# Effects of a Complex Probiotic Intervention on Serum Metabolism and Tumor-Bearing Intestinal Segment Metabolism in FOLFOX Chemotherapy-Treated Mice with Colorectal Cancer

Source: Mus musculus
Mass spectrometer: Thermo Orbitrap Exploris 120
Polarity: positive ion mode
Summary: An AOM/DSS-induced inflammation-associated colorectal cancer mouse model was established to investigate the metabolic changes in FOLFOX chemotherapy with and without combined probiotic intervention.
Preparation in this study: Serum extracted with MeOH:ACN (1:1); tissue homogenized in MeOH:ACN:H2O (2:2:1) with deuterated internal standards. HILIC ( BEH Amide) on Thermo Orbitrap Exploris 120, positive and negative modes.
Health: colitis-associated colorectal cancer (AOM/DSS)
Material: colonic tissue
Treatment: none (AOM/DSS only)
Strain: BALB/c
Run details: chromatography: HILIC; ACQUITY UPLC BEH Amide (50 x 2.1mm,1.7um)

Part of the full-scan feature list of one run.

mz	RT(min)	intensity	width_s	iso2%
177.000	1.24	9.9e5	7	-
115.063	1.24	6.6e5	6	-
110.035	1.24	5.5e5	6	-
181.009	1.25	3.2e5	6	-
227.970	1.26	7.0e5	8	-
137.088	1.27	9.8e5	4	-
1198.081	1.27	4.6e5	9	-
874.071	1.27	4.5e5	5	-
1196.085	1.28	8.2e5	9	-
243.944	1.28	4.1e5	7	-
211.996	1.28	3.9e5	8	-
180.032	1.31	2.0e6	3	-
137.089	1.31	3.2e5	8	-
375.144	1.32	1.7e6	2	-
257.062	1.32	1.4e6	2	-
277.062	1.32	9.5e5	3	-
733.995	1.32	9.0e5	3	-
261.088	1.32	8.5e5	2	-
154.072	1.32	7.5e5	12	-
731.999	1.32	7.1e5	3	-
743.094	1.32	7.1e5	2	-
735.993	1.32	6.6e5	2	-
741.097	1.32	6.1e5	2	-
739.100	1.32	6.0e5	2	-
718.574	1.32	5.8e5	23	-
718.021	1.32	3.7e5	2	-
394.146	1.32	3.5e5	7	-
730.001	1.32	3.4e5	3	-
248.124	1.33	2.3e6	13	-
331.205	1.33	1.6e6	4	-
218.113	1.33	1.2e6	5	-
756.553	1.33	1.2e6	25	-
415.208	1.33	1.1e6	3	-
160.031	1.33	8.7e5	9	-
258.108	1.33	7.2e5	7	-
747.609	1.33	5.1e5	9	-
504.404	1.33	4.9e5	7	-
564.365	1.33	4.5e5	17	-
466.389	1.33	4.1e5	8	-
393.224	1.33	4.1e5	13	-
201.087	1.33	3.6e5	5	-
184.060	1.33	3.2e5	4	-
256.129	1.33	3.2e5	13	-
137.053	1.34	2.6e6	16	-
241.129	1.34	1.9e6	7	-
297.126	1.34	1.2e6	8	-
343.295	1.34	1.1e6	9	-
780.551	1.34	8.7e5	23	-
286.080	1.34	8.3e5	5	-
170.092	1.34	7.6e5	15	-
768.552	1.34	7.6e5	24	-
240.095	1.34	7.2e5	4	-
256.069	1.34	6.7e5	6	-
746.567	1.34	6.2e5	16	-
804.551	1.34	5.9e5	15	-
137.060	1.34	5.5e5	7	-
181.009	1.34	5.3e5	7	-
196.983	1.34	5.0e5	9	-
552.365	1.34	4.8e5	11	-
248.149	1.34	4.4e5	13	-
798.538	1.34	4.2e5	17	-
409.198	1.34	4.0e5	10	-
510.355	1.34	3.7e5	7	-
143.082	1.34	3.7e5	7	-
731.542	1.34	3.3e5	21	-
766.536	1.34	3.1e5	17	-
212.957	1.34	3.0e5	7	-
139.050	1.35	1.9e6	7	-
482.421	1.35	1.5e6	7	-
724.527	1.35	8.5e5	19	-
750.542	1.35	6.7e5	17	-
752.557	1.35	5.0e5	15	25
121.039	1.35	4.6e5	4	-
820.525	1.35	4.4e5	14	-
233.095	1.35	3.6e5	3	-
770.511	1.35	3.4e5	15	-
652.337	1.36	1.1e6	4	-
352.165	1.36	7.3e5	6	-
554.287	1.36	5.7e5	7	-
748.527	1.36	5.5e5	18	-
341.243	1.36	4.2e5	7	-
530.287	1.37	1.4e6	9	-
533.325	1.37	8.5e5	5	-
162.066	1.38	7.4e5	25	-
128.143	1.38	6.2e5	7	-
280.126	1.38	4.9e5	9	-
87.055	1.38	4.6e5	31	-
330.111	1.39	4.4e5	4	-
162.058	1.39	3.7e5	4	-
227.139	1.39	3.3e5	10	-
291.049	1.41	2.6e6	7	9
83.060	1.41	2.3e6	32	-
476.373	1.41	1.7e6	11	-
275.075	1.41	1.4e6	6	-
480.404	1.41	1.3e6	10	-
563.265	1.41	7.9e5	9	-
253.093	1.41	6.0e5	7	-
127.073	1.41	3.8e5	5	-
456.405	1.42	2.4e6	10	5
226.082	1.42	1.6e6	6	-
472.342	1.42	1.0e6	11	-
478.389	1.42	7.3e5	11	-
296.100	1.42	5.3e5	9	-
362.121	1.42	4.3e5	5	-
257.124	1.43	1.1e6	7	-
442.389	1.43	5.8e5	12	-
508.303	1.43	5.3e5	9	-
832.583	1.43	4.6e5	15	-
230.113	1.43	3.0e5	6	-
438.358	1.44	7.9e5	13	-
482.325	1.44	5.1e5	7	-
474.358	1.44	3.6e5	13	-
198.062	1.45	3.7e6	4	-
440.373	1.45	1.3e6	13	-
327.106	1.45	7.6e5	6	-
334.100	1.45	6.8e5	4	-
369.116	1.45	6.0e5	7	-
764.522	1.45	3.1e5	15	-
289.150	1.46	1.6e6	5	-
190.050	1.46	9.9e5	4	-
264.053	1.46	5.9e5	5	-
311.132	1.46	5.2e5	7	-
754.536	1.46	4.1e5	17	-
306.964	1.46	3.6e5	5	-
156.040	1.46	3.1e5	3	-
271.140	1.46	3.0e5	7	-
622.407	1.47	5.5e5	19	-
381.224	1.47	5.3e5	5	-
353.143	1.47	4.9e5	7	-
331.161	1.47	4.9e5	7	-
317.153	1.47	4.3e5	5	-
90.055	1.47	3.9e5	34	-
235.118	1.47	3.8e5	7	-
303.165	1.48	5.3e5	5	-
341.122	1.48	4.1e5	5	-
325.148	1.48	3.9e5	5	-
166.072	1.49	4.0e6	5	-
187.069	1.49	1.1e6	5	-
392.217	1.49	7.6e5	6	-
361.284	1.49	6.2e5	5	-
99.055	1.49	5.3e5	32	-
122.081	1.49	4.9e5	29	-
272.100	1.49	4.9e5	15	-
105.066	1.49	4.8e5	6	-
165.087	1.50	5.4e5	5	-
203.043	1.50	3.1e5	4	-
164.056	1.52	1.7e6	7	-
796.524	1.52	4.4e5	15	-
538.350	1.53	1.8e6	10	-
412.342	1.53	1.8e6	10	-
126.066	1.53	1.2e6	7	-
446.325	1.53	6.8e5	9	37
410.326	1.53	5.6e5	11	-
171.028	1.54	4.0e6	5	-
271.092	1.54	1.1e6	6	-
594.376	1.54	6.6e5	11	-
210.059	1.54	4.2e5	5	-
90.066	1.55	2.4e6	5	-
376.189	1.55	5.2e5	6	-
201.937	1.55	5.1e5	5	-
123.988	1.56	8.5e5	5	-
185.963	1.56	4.4e5	5	-
188.077	1.56	4.3e5	5	-
196.083	1.57	7.8e5	5	-
235.111	1.57	5.6e5	5	-
421.246	1.57	4.6e5	6	-
336.101	1.58	2.1e6	4	-
422.326	1.58	1.5e6	8	-
318.181	1.58	1.1e6	6	-
225.090	1.59	2.0e6	4	-
182.048	1.59	1.4e6	5	-
807.636	1.59	6.9e5	9	-
165.065	1.59	4.1e5	33	-
326.037	1.59	4.1e5	5	-
149.071	1.59	3.9e5	32	-
186.112	1.59	3.8e5	8	-
312.130	1.60	1.6e6	5	-
835.665	1.60	1.1e6	9	18
191.118	1.60	9.0e5	5	-
180.088	1.60	6.0e5	4	-
90.410	1.60	5.7e5	7	-
97.076	1.60	5.5e5	34	-
744.552	1.60	4.5e5	22	-
244.129	1.60	3.8e5	11	-
85.029	1.60	3.4e5	11	-
809.652	1.62	3.3e6	7	-
833.650	1.62	1.2e6	7	-
849.624	1.62	8.4e5	7	-
384.310	1.62	7.8e5	8	-
90.186	1.62	7.8e5	7	-
851.639	1.62	7.1e5	7	19
799.668	1.62	7.0e5	7	-
154.097	1.62	6.2e5	7	-
173.107	1.62	5.0e5	6	-
330.238	1.62	4.8e5	6	-
275.134	1.62	4.6e5	5	-
90.297	1.62	3.8e5	6	-
248.089	1.62	3.3e5	5	-
785.652	1.63	2.8e6	7	-
396.311	1.63	1.6e6	7	-
227.114	1.63	8.2e5	6	-
394.295	1.63	6.5e5	7	-
302.063	1.63	4.9e5	6	-
286.089	1.63	4.6e5	11	-
223.093	1.63	4.2e5	3	-
431.274	1.63	3.5e5	8	-
408.213	1.63	3.5e5	5	-
797.655	1.63	3.1e5	9	-
373.082	1.63	3.1e5	5	-
142.086	1.63	3.1e5	5	-
707.592	1.64	1.6e6	11	-
787.666	1.64	1.5e6	8	11
335.127	1.64	1.5e6	5	-
464.386	1.64	1.2e6	7	-
380.185	1.64	1.0e6	5	-
781.622	1.64	5.6e5	7	-
329.182	1.64	3.6e5	9	-
357.108	1.64	3.5e5	4	-
187.053	1.65	3.3e6	5	-
783.637	1.65	3.2e6	7	-
381.311	1.65	1.7e6	3	-
118.032	1.65	8.4e5	29	-
163.050	1.65	6.7e5	30	-
293.059	1.65	4.8e5	15	-
162.076	1.65	3.2e5	6	-
298.114	1.66	2.1e6	5	-
115.086	1.66	1.5e6	8	-
81.290	1.66	1.1e6	3	-
358.295	1.66	9.4e5	9	-
281.098	1.66	8.0e5	5	-
259.103	1.66	7.7e5	4	-
630.375	1.66	4.1e5	5	-
104.992	1.66	3.6e5	26	-
391.176	1.66	3.6e5	3	-
418.316	1.66	3.2e5	9	-
370.295	1.67	3.8e6	7	-
108.055	1.67	1.6e6	30	-
415.291	1.67	1.2e6	5	-
102.091	1.67	9.9e5	4	-
392.279	1.67	8.9e5	5	-
167.048	1.67	8.5e5	29	-
124.024	1.67	6.5e5	31	-
767.544	1.67	6.2e5	7	-
608.392	1.67	5.8e5	11	-
562.422	1.67	5.4e5	6	-
88.050	1.67	4.7e5	26	-
743.606	1.67	4.7e5	5	-
336.138	1.67	4.3e5	5	-
755.606	1.67	3.6e5	6	-
727.567	1.68	1.6e6	9	-
132.102	1.68	1.2e6	5	-
769.561	1.68	1.0e6	7	-
436.355	1.68	7.6e5	5	-
745.623	1.68	6.4e5	6	-
158.012	1.68	5.8e5	25	-
88.076	1.68	4.4e5	32	-
205.060	1.68	4.3e5	11	-
130.159	1.68	4.2e5	34	-
128.082	1.68	3.9e5	24	-
199.107	1.68	3.1e5	13	-
329.149	1.69	3.4e6	5	-
264.107	1.69	2.8e6	12	-
78.398	1.69	1.8e6	3	-
81.290	1.69	1.5e6	3	-
753.589	1.69	1.2e6	7	-
81.066	1.69	9.3e5	5	-
751.574	1.69	7.7e5	6	-
548.407	1.69	7.3e5	6	-
303.170	1.69	6.4e5	7	-
81.401	1.69	6.3e5	5	-
598.387	1.69	5.4e5	5	-
580.360	1.69	4.6e5	10	-
536.406	1.69	4.3e5	5	-
501.307	1.69	4.1e5	5	-
81.178	1.69	3.9e5	5	-
988.653	1.69	3.8e5	5	-
140.002	1.70	2.3e6	29	-
291.079	1.70	1.3e6	4	-
368.279	1.70	1.1e6	7	-
160.075	1.70	5.4e5	3	-
606.377	1.70	4.4e5	5	-
582.375	1.71	1.1e6	6	-
714.561	1.71	1.0e6	5	-
715.573	1.71	1.0e6	6	-
534.392	1.71	9.5e5	5	-
142.035	1.71	7.9e5	26	-
739.513	1.71	7.9e5	7	-
356.279	1.71	6.2e5	5	-
1065.847	1.71	6.0e5	4	-
80.618	1.71	5.2e5	7	-
606.292	1.71	4.9e5	5	-
761.635	1.71	4.5e5	12	-
152.056	1.71	4.5e5	4	-
82.393	1.71	3.8e5	6	-
383.789	1.71	3.2e5	6	-
184.073	1.73	3.6e6	9	-
520.376	1.73	2.8e6	5	-
78.398	1.73	2.7e6	5	-
77.951	1.73	2.3e6	5	-
704.513	1.73	2.2e6	5	-
837.537	1.73	1.5e6	3	-
723.543	1.73	1.1e6	7	-
183.061	1.73	1.0e6	26	-
853.509	1.73	9.7e5	3	-
78.063	1.73	8.9e5	5	-
722.546	1.73	8.8e5	5	-
304.165	1.73	6.6e5	5	-
175.895	1.73	5.1e5	5	-
330.263	1.73	3.9e5	6	-
148.042	1.74	1.2e6	5	-
201.087	1.74	6.9e5	5	-
530.358	1.74	6.4e5	6	-
532.375	1.74	6.1e5	6	-
76.618	1.74	6.1e5	6	-
518.360	1.74	5.7e5	5	-
1168.893	1.74	5.1e5	3	-
394.197	1.74	4.7e5	5	-
87.044	1.75	2.4e6	4	-
634.479	1.75	7.4e5	5	-
590.319	1.75	6.7e5	5	-
377.279	1.75	6.3e5	3	-
1166.880	1.75	6.1e5	3	-
337.237	1.75	5.2e5	11	-
1049.691	1.75	4.0e5	5	-
366.263	1.75	3.7e5	6	-
566.322	1.76	1.7e6	6	-
582.294	1.76	1.5e6	6	-
528.341	1.76	1.4e6	5	-
178.133	1.76	1.0e6	4	-
148.075	1.76	8.7e5	4	-
75.061	1.76	7.4e5	5	-
924.560	1.76	5.8e5	3	-
200.996	1.76	5.7e5	24	-
632.465	1.76	5.1e5	5	-
584.310	1.76	4.7e5	5	-
118.086	1.76	3.1e5	30	-
514.327	1.76	3.0e5	4	-
181.028	1.77	2.6e6	28	-
310.147	1.77	1.2e6	7	-
1023.677	1.77	1.1e6	4	-
1007.645	1.77	1.1e6	3	-
673.529	1.77	9.0e5	5	-
1009.657	1.77	8.3e5	4	-
969.665	1.77	6.8e5	3	-
147.091	1.77	6.4e5	4	-
166.051	1.77	6.2e5	22	-
661.527	1.77	5.7e5	5	-
1027.706	1.77	4.6e5	4	-
188.128	1.77	4.2e5	3	-
1067.697	1.77	4.1e5	3	-
630.448	1.77	4.1e5	3	-
1065.685	1.77	4.0e5	3	-
70.065	1.77	3.7e5	22	-
620.463	1.77	3.3e5	5	-
530.324	1.78	2.9e6	4	-
528.307	1.78	1.5e6	5	-
199.001	1.78	1.3e6	28	-
342.263	1.78	1.0e6	4	-
1025.691	1.78	1.0e6	3	-
376.222	1.78	8.6e5	6	-
199.999	1.78	8.3e5	23	-
628.433	1.78	7.2e5	5	-
151.097	1.78	6.8e5	6	-
626.418	1.78	5.2e5	5	-
548.275	1.78	4.4e5	3	-
174.149	1.78	4.0e5	5	-
532.339	1.78	3.2e5	5	-
955.646	1.78	3.1e5	3	-
518.300	1.79	3.6e6	5	-
943.651	1.79	3.5e6	4	-
929.633	1.79	2.8e6	4	24
542.322	1.79	2.8e6	5	-
959.683	1.79	2.5e6	3	-
594.448	1.79	2.1e6	4	-
1001.691	1.79	2.1e6	4	-
902.571	1.79	1.9e6	3	-
831.692	1.79	9.4e5	5	-
707.435	1.79	7.9e5	3	-
394.133	1.79	7.0e5	6	-
887.563	1.79	6.6e5	4	-
476.313	1.79	6.1e5	5	-
829.677	1.79	5.5e5	6	-
981.626	1.79	5.2e5	6	-
632.400	1.79	4.3e5	3	-
925.515	1.79	4.1e5	4	-
909.543	1.79	4.1e5	5	-
120.087	1.79	3.7e5	4	-
540.247	1.79	3.7e5	5	-
602.417	1.80	2.4e6	5	-
301.284	1.80	2.0e6	4	-
917.636	1.80	1.8e6	3	-
975.677	1.80	1.8e6	5	-
999.677	1.80	1.3e6	3	-
983.642	1.80	1.2e6	6	-
455.188	1.80	1.2e6	3	-
627.534	1.80	1.1e6	5	-
965.595	1.80	7.1e5	4	-
900.556	1.80	6.0e5	3	-
941.636	1.80	5.1e5	3	-
412.305	1.80	4.6e5	5	-
